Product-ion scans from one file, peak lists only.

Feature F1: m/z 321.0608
above 50% of base peak:
197.0626; 215.0689; 225.0554
15-50%:
137.0235; 141.0684; 169.0633; 253.0516; 271.0608
4-15%:
109.0298; 115.0556; 161.0254; 181.0659; 187.0739; 200.0459; 201.0532; 243.0632
